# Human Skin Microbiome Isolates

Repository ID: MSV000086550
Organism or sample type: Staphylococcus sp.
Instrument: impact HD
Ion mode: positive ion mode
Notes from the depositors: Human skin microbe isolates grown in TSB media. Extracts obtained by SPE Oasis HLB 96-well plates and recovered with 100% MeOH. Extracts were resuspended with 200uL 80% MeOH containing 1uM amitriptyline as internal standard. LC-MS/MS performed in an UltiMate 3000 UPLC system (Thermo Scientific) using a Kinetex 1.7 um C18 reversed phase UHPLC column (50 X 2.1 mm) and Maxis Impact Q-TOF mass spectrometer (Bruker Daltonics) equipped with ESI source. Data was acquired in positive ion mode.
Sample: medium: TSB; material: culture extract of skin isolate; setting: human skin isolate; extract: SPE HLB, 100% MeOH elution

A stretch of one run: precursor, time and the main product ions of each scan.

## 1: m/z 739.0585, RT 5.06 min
# m/z	intensidade
86.0662	0.594
102.0274	0.174
120.0550	0.276
136.0504	0.306
201.1043	0.214
243.1179	0.247
245.0601	0.181
245.1150	0.128
259.0783	0.139
273.1137	0.803
293.1013	0.238
358.1519	0.260
402.1620	0.345
422.1537	0.301
452.2857	0.125
499.1812	0.303
508.8317	0.158
517.1907	0.289
586.4047	0.157
644.0086	1.000
645.0064	0.165
711.9105	0.125

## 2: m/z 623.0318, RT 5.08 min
# m/z	intensidade
125.9664	0.048
269.9241	0.046
287.9351	0.050
289.9318	0.066
290.9165	0.048
329.9471	0.046
331.9430	0.142
351.9507	0.098
353.9467	0.047
373.9556	0.042
393.9636	0.245
413.9705	0.141
415.9662	0.158
455.9833	0.192
457.9794	0.085
475.9897	0.239
477.9854	0.388
540.0039	1.000
541.0070	0.093
558.0143	0.334
623.0317	0.809

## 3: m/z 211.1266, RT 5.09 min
# m/z	intensidade
70.0321	0.669
72.0104	0.063
82.0328	0.073
86.0651	0.303
98.0306	0.609
114.0631	0.240
121.0086	0.052
122.0528	0.046
127.0607	0.115
130.9755	0.046
138.1034	0.661
139.1065	0.073
148.9924	0.050
153.0412	0.126
154.0517	0.589
155.0570	0.052
155.1321	0.122
166.1004	0.068
183.1293	0.415
194.0991	0.071
211.1255	1.000

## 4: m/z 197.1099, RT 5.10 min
# m/z	intensidade
70.0312	0.341
72.0477	0.130
98.0309	0.650
100.0465	0.126
109.0477	0.053
124.0862	0.597
125.0911	0.055
137.0856	0.062
141.1166	0.076
152.0852	0.073
153.0413	0.193
154.0513	1.000
155.0568	0.084
169.1120	0.427
180.0804	0.086
195.0921	0.085
197.1097	0.297

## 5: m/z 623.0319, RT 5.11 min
# m/z	intensidade
125.9656	0.049
269.9228	0.044
287.9345	0.041
289.9318	0.080
329.9496	0.041
331.9448	0.127
333.9392	0.052
351.9510	0.093
353.9461	0.043
373.9570	0.054
393.9636	0.247
395.9603	0.058
413.9712	0.139
415.9664	0.138
455.9829	0.208
457.9801	0.055
475.9892	0.236
477.9852	0.403
540.0039	1.000
541.0066	0.087
558.0150	0.323
623.0312	0.794

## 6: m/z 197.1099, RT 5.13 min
# m/z	intensidade
70.0319	0.443
72.0474	0.150
98.0302	0.561
99.0330	0.080
100.0460	0.099
108.0523	0.045
124.0862	0.402
125.0438	0.077
126.0520	0.062
137.0486	0.064
141.1140	0.115
149.0839	0.053
152.0850	0.087
153.0453	0.190
154.0506	1.000
155.0539	0.058
169.1113	0.315
180.0820	0.073
195.0895	0.086
197.1108	0.425

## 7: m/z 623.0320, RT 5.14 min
# m/z	intensidade
125.9655	0.044
269.9238	0.045
289.9311	0.078
290.9164	0.046
291.9271	0.050
329.9492	0.046
331.9439	0.131
351.9506	0.104
353.9462	0.049
373.9577	0.045
393.9633	0.248
395.9595	0.052
413.9714	0.147
415.9662	0.150
455.9823	0.211
457.9782	0.079
475.9893	0.244
477.9852	0.394
540.0037	1.000
541.0059	0.101
558.0152	0.313
623.0317	0.860

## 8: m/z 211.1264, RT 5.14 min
# m/z	intensidade
70.0325	0.667
72.0098	0.176
83.9986	0.053
86.0654	0.352
98.0312	0.468
112.0019	0.065
114.0637	0.412
127.0593	0.125
137.0451	0.111
138.1033	0.857
140.1191	0.067
148.9893	0.097
150.0417	0.083
153.0438	0.193
154.0507	1.000
155.0556	0.111
155.1310	0.091
165.1150	0.053
166.0986	0.075
183.1303	0.347
194.0960	0.058
211.1267	0.965

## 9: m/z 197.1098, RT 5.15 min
# m/z	intensidade
70.0319	0.445
72.0467	0.214
98.0303	0.595
100.0453	0.052
112.0002	0.059
124.0862	0.469
126.0525	0.060
135.0678	0.068
136.0745	0.052
137.0464	0.083
141.1155	0.191
153.0429	0.134
154.0503	1.000
155.0509	0.067
169.1122	0.340
180.0841	0.088
195.0934	0.048
197.1088	0.330

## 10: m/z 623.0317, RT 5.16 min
# m/z	intensidade
269.9238	0.049
287.9346	0.052
289.9312	0.078
290.9164	0.048
291.9279	0.048
329.9488	0.047
331.9440	0.132
333.9398	0.052
351.9513	0.101
353.9472	0.046
373.9563	0.049
393.9635	0.255
413.9709	0.142
415.9662	0.140
455.9831	0.207
457.9794	0.071
475.9897	0.245
477.9853	0.400
540.0042	1.000
541.0065	0.098
558.0151	0.332
623.0320	0.780

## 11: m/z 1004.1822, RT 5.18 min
# m/z	intensidade
212.0851	0.146
247.0888	0.079
326.1364	0.040
327.1195	0.166
344.1469	1.000
345.1505	0.152
362.0916	0.050
509.1660	0.089
608.2351	0.085
644.2606	0.112

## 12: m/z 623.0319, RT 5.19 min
# m/z	intensidade
125.9654	0.042
269.9237	0.047
274.9194	0.041
287.9363	0.048
289.9314	0.088
290.9155	0.055
291.9272	0.048
331.9444	0.132
333.9396	0.043
351.9510	0.096
373.9564	0.044
393.9641	0.256
413.9714	0.159
415.9667	0.149
455.9829	0.208
457.9785	0.078
475.9887	0.236
477.9857	0.378
540.0040	1.000
541.0068	0.104
558.0148	0.328
623.0314	0.814

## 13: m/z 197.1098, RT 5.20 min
# m/z	intensidade
70.0312	0.417
71.0379	0.069
72.0476	0.137
98.0309	0.484
99.0630	0.045
100.0481	0.067
112.0000	0.079
124.0855	0.525
137.0453	0.058
141.1149	0.103
153.0425	0.163
154.0516	1.000
169.1111	0.356
180.0806	0.046
195.0936	0.085
197.1106	0.353

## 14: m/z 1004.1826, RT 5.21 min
# m/z	intensidade
212.0857	0.113
247.0880	0.089
327.1204	0.195
344.1480	1.000
345.1493	0.170
346.1538	0.048
362.0921	0.060
509.1706	0.083
530.2211	0.050
608.2375	0.086
644.2651	0.095

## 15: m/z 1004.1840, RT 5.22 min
# m/z	intensidade
212.0866	0.141
247.0892	0.062
326.1356	0.045
327.1196	0.173
344.1472	1.000
345.1521	0.193
346.1566	0.043
362.0974	0.042
509.1695	0.097
530.2139	0.042
608.2354	0.090
644.2633	0.103

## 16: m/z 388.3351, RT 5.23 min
# m/z	intensidade
88.0418	0.043
114.0636	0.084
132.0770	0.872
133.0819	0.076
148.9902	0.096
150.0890	0.131
247.0318	0.045
283.2504	1.000
284.2548	0.232
388.3341	0.246

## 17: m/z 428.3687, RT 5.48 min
# m/z	intensidade
81.0370	0.043
130.9760	0.065
148.9887	0.069
167.0021	0.060
309.2679	1.000
310.2736	0.122
324.3233	0.068
373.2204	0.048
428.3652	0.090

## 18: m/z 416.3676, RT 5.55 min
# m/z	intensidade
283.2511	0.612
284.2560	0.154
297.2668	1.000
298.2722	0.236
416.3707	0.060

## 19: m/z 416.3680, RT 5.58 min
# m/z	intensidade
71.0519	0.063
95.0570	0.049
148.9875	0.064
283.2518	1.000
284.2558	0.277
297.2659	0.910
298.2707	0.329
416.3680	0.130

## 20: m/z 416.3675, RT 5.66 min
# m/z	intensidade
114.0647	0.090
132.0769	0.747
133.0811	0.089
150.0893	0.086
251.0322	0.071
283.2510	0.050
311.2834	1.000
312.2866	0.300
416.3688	0.205

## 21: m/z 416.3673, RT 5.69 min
# m/z	intensidade
88.0453	0.080
114.0641	0.088
132.0771	0.881
133.0804	0.077
150.0900	0.106
251.0321	0.133
307.0939	0.076
311.2831	1.000
312.2873	0.322
416.3645	0.143

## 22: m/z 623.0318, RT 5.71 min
# m/z	intensidade
269.9237	0.048
289.9311	0.088
290.9155	0.049
291.9258	0.045
331.9441	0.146
333.9395	0.046
351.9517	0.092
373.9571	0.053
393.9642	0.249
395.9595	0.050
413.9713	0.154
415.9659	0.148
455.9825	0.210
457.9785	0.064
475.9900	0.249
477.9856	0.396
540.0043	1.000
541.0067	0.090
558.0150	0.335
619.4398	0.047
620.4423	0.057
623.0319	0.774

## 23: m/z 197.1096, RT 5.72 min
# m/z	intensidade
70.0312	0.344
72.0486	0.198
98.0304	0.618
100.0450	0.099
124.0854	0.362
137.0476	0.054
141.1134	0.167
153.0439	0.164
154.0507	1.000
169.1131	0.346
180.0824	0.100
195.0931	0.047
197.1115	0.322

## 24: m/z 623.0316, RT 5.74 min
# m/z	intensidade
269.9237	0.046
287.9350	0.044
289.9315	0.070
331.9440	0.114
333.9402	0.045
351.9508	0.083
353.9462	0.043
373.9555	0.043
393.9640	0.238
413.9716	0.158
415.9677	0.147
455.9836	0.184
457.9780	0.066
475.9896	0.221
477.9862	0.381
540.0037	1.000
541.0054	0.101
558.0159	0.320
620.4435	0.051
623.0323	0.815

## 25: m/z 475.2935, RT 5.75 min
# m/z	intensidade
251.0325	1.000
252.0354	0.123
307.0977	0.770
308.1012	0.149
363.1631	0.605
364.1679	0.141

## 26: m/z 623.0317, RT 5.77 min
# m/z	intensidade
269.9232	0.045
289.9312	0.072
290.9163	0.045
331.9449	0.115
333.9397	0.050
351.9514	0.085
353.9470	0.050
373.9570	0.046
393.9633	0.242
413.9709	0.166
415.9663	0.137
455.9827	0.200
457.9792	0.068
475.9902	0.202
477.9852	0.379
540.0039	1.000
541.0048	0.082
558.0153	0.319
623.0318	0.819

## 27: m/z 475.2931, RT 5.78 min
# m/z	intensidade
251.0324	1.000
252.0369	0.102
307.0972	0.855
308.1014	0.174
363.1635	0.724
364.1672	0.168

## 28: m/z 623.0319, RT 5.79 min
# m/z	intensidade
269.9234	0.045
289.9313	0.064
331.9438	0.109
351.9513	0.083
353.9483	0.043
393.9640	0.191
413.9706	0.142
415.9663	0.136
455.9822	0.174
457.9779	0.049
475.9897	0.230
477.9853	0.362
540.0042	1.000
541.0075	0.101
558.0156	0.320
623.0316	0.822

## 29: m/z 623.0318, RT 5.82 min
# m/z	intensidade
125.9656	0.046
287.9356	0.053
289.9305	0.078
290.9146	0.054
291.9272	0.048
311.9359	0.046
329.9483	0.049
331.9439	0.140
351.9508	0.102
353.9473	0.048
373.9563	0.044
393.9635	0.250
413.9707	0.155
415.9663	0.154
455.9826	0.207
457.9777	0.063
475.9897	0.228
477.9853	0.396
540.0037	1.000
541.0065	0.093
558.0152	0.319
623.0319	0.830

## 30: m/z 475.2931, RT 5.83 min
# m/z	intensidade
251.0325	1.000
252.0374	0.118
307.0981	0.839
308.1017	0.179
363.1631	0.640
364.1662	0.179

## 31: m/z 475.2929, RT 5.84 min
# m/z	intensidade
251.0323	1.000
252.0362	0.165
307.0988	0.916
308.1017	0.210
363.1638	0.582
364.1676	0.174

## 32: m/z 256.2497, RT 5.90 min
# m/z	intensidade
88.0449	0.156
102.0634	0.089
111.0533	0.070
130.0979	0.086
130.9783	0.047
144.1132	0.061
148.9908	0.052
172.1481	0.063
256.2494	1.000

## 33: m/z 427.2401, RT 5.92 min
# m/z	intensidade
123.0929	0.054
167.0833	0.138
188.9938	0.075
301.1312	0.104
302.1321	0.057
311.2842	1.000
312.2892	0.173
427.2376	0.209

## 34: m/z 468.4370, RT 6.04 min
# m/z	intensidade
102.0633	0.119
311.2848	0.689
312.2863	0.105
328.3128	0.166
368.3441	1.000
369.3493	0.257
468.4371	0.470

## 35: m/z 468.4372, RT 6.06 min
# m/z	intensidade
85.0353	0.060
102.0617	0.220
311.2840	0.626
312.2877	0.200
328.3118	0.075
368.3430	1.000
369.3478	0.286
468.4384	0.250

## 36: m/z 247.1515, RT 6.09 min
# m/z	intensidade
70.0322	0.111
98.0307	0.125
107.0300	0.170
120.0547	0.281
124.0612	1.000
125.0642	0.054
148.0631	0.291
154.0508	0.338
165.0926	0.097

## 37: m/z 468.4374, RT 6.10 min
# m/z	intensidade
102.0611	0.078
185.1111	0.052
311.2825	0.699
312.2900	0.151
328.3105	0.111
368.3448	1.000
369.3491	0.385
468.4344	0.428

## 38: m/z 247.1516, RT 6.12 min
# m/z	intensidade
70.0298	0.054
98.0325	0.118
103.0256	0.057
120.0537	0.367
124.0609	1.000
125.0641	0.047
148.0639	0.229
153.0455	0.086
154.0512	0.256
165.0912	0.098
189.0938	0.048

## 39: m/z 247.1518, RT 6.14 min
# m/z	intensidade
83.0269	0.043
98.0311	0.152
103.0215	0.050
120.0542	0.212
124.0613	1.000
125.0635	0.098
148.0623	0.264
154.0508	0.178
165.0910	0.106
172.0958	0.055

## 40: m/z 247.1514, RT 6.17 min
# m/z	intensidade
98.0308	0.105
120.0544	0.362
121.0570	0.048
124.0611	1.000
125.0653	0.068
148.0643	0.361
153.0417	0.057
154.0518	0.228
155.0509	0.066
165.0933	0.052
172.0897	0.078
181.0773	0.066

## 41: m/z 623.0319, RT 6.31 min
# m/z	intensidade
125.9659	0.045
269.9232	0.047
289.9315	0.066
329.9467	0.052
331.9435	0.132
333.9391	0.040
351.9503	0.105
353.9482	0.043
373.9576	0.042
393.9639	0.219
395.9592	0.045
413.9712	0.172
415.9669	0.130
455.9821	0.198
457.9788	0.073
475.9890	0.223
477.9847	0.388
540.0037	1.000
541.0061	0.106
558.0150	0.308
623.0312	0.848

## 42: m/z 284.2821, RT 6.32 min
# m/z	intensidade
83.0560	0.025
88.0451	0.078
93.0402	0.026
102.0636	0.143
109.0723	0.023
116.0797	0.018
124.0611	0.019
144.1158	0.017
172.1506	0.019
284.2825	1.000

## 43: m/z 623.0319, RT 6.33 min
# m/z	intensidade
269.9249	0.057
287.9360	0.049
289.9319	0.060
329.9476	0.059
331.9437	0.135
333.9393	0.042
351.9512	0.113
353.9474	0.059
373.9580	0.042
393.9641	0.247
395.9597	0.042
413.9704	0.153
415.9664	0.148
455.9824	0.201
457.9787	0.069
475.9899	0.227
477.9851	0.409
540.0044	1.000
541.0058	0.088
558.0153	0.359
623.0320	0.892

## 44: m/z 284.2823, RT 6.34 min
# m/z	intensidade
83.0537	0.049
88.0447	0.156
93.0388	0.033
102.0629	0.115
116.0803	0.051
135.0945	0.029
158.1283	0.032
186.1659	0.032
214.1997	0.032
284.2820	1.000

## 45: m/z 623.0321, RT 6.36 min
# m/z	intensidade
125.9661	0.045
269.9231	0.046
287.9368	0.056
289.9298	0.072
290.9152	0.056
291.9259	0.042
331.9445	0.131
351.9514	0.100
353.9450	0.049
373.9559	0.048
393.9636	0.241
413.9698	0.153
415.9660	0.150
455.9825	0.190
457.9797	0.067
475.9896	0.228
477.9850	0.412
540.0042	1.000
541.0071	0.090
558.0154	0.364
623.0317	0.839

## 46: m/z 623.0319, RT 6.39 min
# m/z	intensidade
269.9229	0.045
289.9301	0.089
290.9143	0.041
291.9259	0.040
329.9479	0.045
331.9447	0.131
351.9510	0.107
353.9467	0.049
373.9560	0.050
393.9635	0.235
395.9591	0.045
413.9710	0.146
415.9667	0.132
455.9816	0.198
457.9786	0.060
475.9890	0.237
477.9849	0.393
540.0038	1.000
541.0068	0.104
558.0145	0.327
623.0316	0.807

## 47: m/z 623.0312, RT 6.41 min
# m/z	intensidade
269.9231	0.051
287.9357	0.047
289.9312	0.065
290.9174	0.042
291.9279	0.040
331.9437	0.122
351.9519	0.083
353.9497	0.056
393.9636	0.247
413.9715	0.146
415.9660	0.147
455.9820	0.198
457.9791	0.061
475.9890	0.232
477.9858	0.404
540.0039	1.000
541.0064	0.096
558.0150	0.320
623.0318	0.845

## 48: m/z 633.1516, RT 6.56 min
# m/z	intensidade
74.0175	0.026
91.0276	0.030
223.0452	0.058
225.0350	0.039
226.0365	0.025
227.0244	0.053
283.0392	0.028
284.9986	0.098
285.9969	0.046
286.9950	0.061
299.0479	0.089
300.0501	0.038
301.0503	0.094
355.0638	0.067
356.0583	0.088
357.0593	0.193
358.0623	0.042
359.0172	0.027
359.0492	0.029
361.0170	0.057
373.0826	0.023
633.1485	1.000

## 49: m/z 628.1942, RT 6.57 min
# m/z	intensidade
73.0141	0.122
207.0143	0.082
223.0470	0.467
224.0495	0.093
225.0249	0.281
226.0277	0.088
266.9859	0.083
281.0370	0.099
284.9974	0.477
286.0007	0.108
297.0695	0.093
299.0494	0.462
300.0499	0.171
303.0087	0.092
341.0088	0.101
355.0610	1.000
356.0629	0.343
357.0584	0.206
359.0197	0.270
371.0956	0.241
373.0872	0.088
625.0365	0.099

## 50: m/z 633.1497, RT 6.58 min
# m/z	intensidade
73.0131	0.030
207.0122	0.031
223.0474	0.111
224.0464	0.042
225.0319	0.063
226.0255	0.035
227.0255	0.048
266.9827	0.030
284.9988	0.044
285.9968	0.053
286.9959	0.113
299.0507	0.105
300.0512	0.063
301.0482	0.106
355.0618	0.127
356.0619	0.153
357.0579	0.242
358.0622	0.095
360.0194	0.069
361.0192	0.039
371.0913	0.038
633.1506	1.000

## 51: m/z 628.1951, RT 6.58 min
# m/z	intensidade
73.0133	0.169
223.0472	0.500
224.0469	0.153
225.0277	0.359
266.9840	0.138
281.0391	0.117
284.9977	0.442
285.9970	0.100
297.0686	0.079
299.0499	0.598
300.0498	0.170
301.0524	0.089
341.0083	0.086
355.0609	1.000
356.0618	0.352
357.0616	0.218
359.0197	0.260
360.0209	0.109
371.0922	0.166
372.0943	0.075
373.0770	0.078
625.0327	0.118

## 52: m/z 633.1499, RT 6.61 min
# m/z	intensidade
73.0144	0.067
149.0217	0.052
167.0347	0.040
223.0457	0.212
224.0475	0.064
225.0262	0.131
227.0249	0.043
284.9970	0.135
285.9963	0.051
286.9962	0.152
299.0503	0.112
300.0514	0.061
301.0484	0.132
355.0608	0.116
356.0636	0.120
357.0586	0.318
358.0654	0.055
360.0219	0.046
361.0191	0.087
373.0905	0.086
431.0835	0.045
633.1505	1.000

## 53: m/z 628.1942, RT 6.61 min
# m/z	intensidade
73.0134	0.092
149.0229	0.065
167.0360	0.065
223.0476	0.515
224.0457	0.090
225.0258	0.305
266.9834	0.079
281.0395	0.151
284.9974	0.456
285.9995	0.091
299.0503	0.497
300.0528	0.221
301.0451	0.111
303.0062	0.063
341.0094	0.064
355.0604	1.000
356.0608	0.371
357.0586	0.229
359.0199	0.233
360.0199	0.081
371.0901	0.152
625.0336	0.154

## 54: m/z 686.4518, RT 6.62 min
# m/z	intensidade
133.0611	0.023
163.9879	0.066
166.0682	0.057
177.0929	0.047
194.9835	0.135
276.1440	0.020
341.3313	0.022
523.4840	0.031
524.4672	0.021
545.4532	0.040
546.4520	0.020
686.4491	1.000

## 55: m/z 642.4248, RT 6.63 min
# m/z	intensidade
85.0696	0.011
89.0292	0.033
133.0604	0.020
144.0538	0.010
146.0703	0.009
155.0811	0.009
166.0681	0.018
177.0947	0.019
255.2189	0.009
283.1676	0.009
283.2505	0.015
311.2878	0.011
333.1805	0.013
377.2051	0.011
551.2973	0.010
639.2567	0.009
642.4242	1.000

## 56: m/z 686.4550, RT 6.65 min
# m/z	intensidade
120.9424	0.033
133.0600	0.057
163.9866	0.063
188.0856	0.036
194.9836	0.114
495.4293	0.038
523.4661	0.070
545.4529	0.049
643.4302	0.060
686.4496	1.000

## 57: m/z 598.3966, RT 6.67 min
# m/z	intensidade
89.0284	0.018
97.0710	0.006
133.0603	0.029
144.0541	0.018
166.0688	0.016
177.0934	0.016
188.0819	0.012
221.1205	0.006
291.1503	0.006
311.2961	0.006
312.3105	0.009
313.3185	0.007
333.1833	0.008
377.2028	0.008
396.3907	0.006
557.4389	0.007
595.2625	0.007
595.3349	0.006
595.3742	0.007
596.3181	0.008
596.5910	0.017
598.3959	1.000

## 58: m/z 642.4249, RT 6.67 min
# m/z	intensidade
89.0298	0.039
133.0604	0.048
144.0537	0.047
166.0693	0.068
221.1298	0.023
255.2178	0.028
283.2524	0.046
559.2991	0.022
642.4243	1.000

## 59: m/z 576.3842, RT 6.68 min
# m/z	intensidade
89.0295	0.007
122.0362	0.009
144.0522	0.016
166.0679	0.018
177.0917	0.013
210.0975	0.015
261.1189	0.008
421.2306	0.011
573.3209	0.008
573.3834	0.007
576.3827	1.000

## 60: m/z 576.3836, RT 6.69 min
# m/z	intensidade
89.0297	0.018
133.0606	0.025
144.0527	0.021
166.0682	0.023
177.0931	0.025
188.0819	0.010
221.1180	0.008
333.1756	0.005
377.2064	0.005
525.2817	0.008
573.3592	0.006
576.3826	1.000

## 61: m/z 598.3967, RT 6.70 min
# m/z	intensidade
89.0290	0.017
133.0612	0.029
144.0547	0.036
177.0918	0.014
184.8723	0.013
236.9248	0.014
311.2957	0.021
413.2526	0.012
558.0129	0.025
596.5955	0.038
598.3972	1.000

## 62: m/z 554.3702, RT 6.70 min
# m/z	intensidade
89.0302	0.026
133.0617	0.008
144.0542	0.022
166.0660	0.013
177.0907	0.013
190.8841	0.005
221.1228	0.010
229.1364	0.015
244.1123	0.007
283.2494	0.005
284.2602	0.006
284.9992	0.008
355.0557	0.006
377.2113	0.006
413.2636	0.007
481.2600	0.010
525.2870	0.014
551.5049	0.017
551.6271	0.019
552.5093	0.008
554.3682	1.000

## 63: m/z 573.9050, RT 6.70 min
# m/z	intensidade
89.0309	0.562
133.0606	1.000
144.0535	0.373
166.0690	0.370
177.0942	0.253
188.0817	0.295
195.0912	0.279
221.1275	0.262
377.2047	0.206
421.2409	0.231
435.2114	0.187
490.0065	0.270
572.0308	0.596
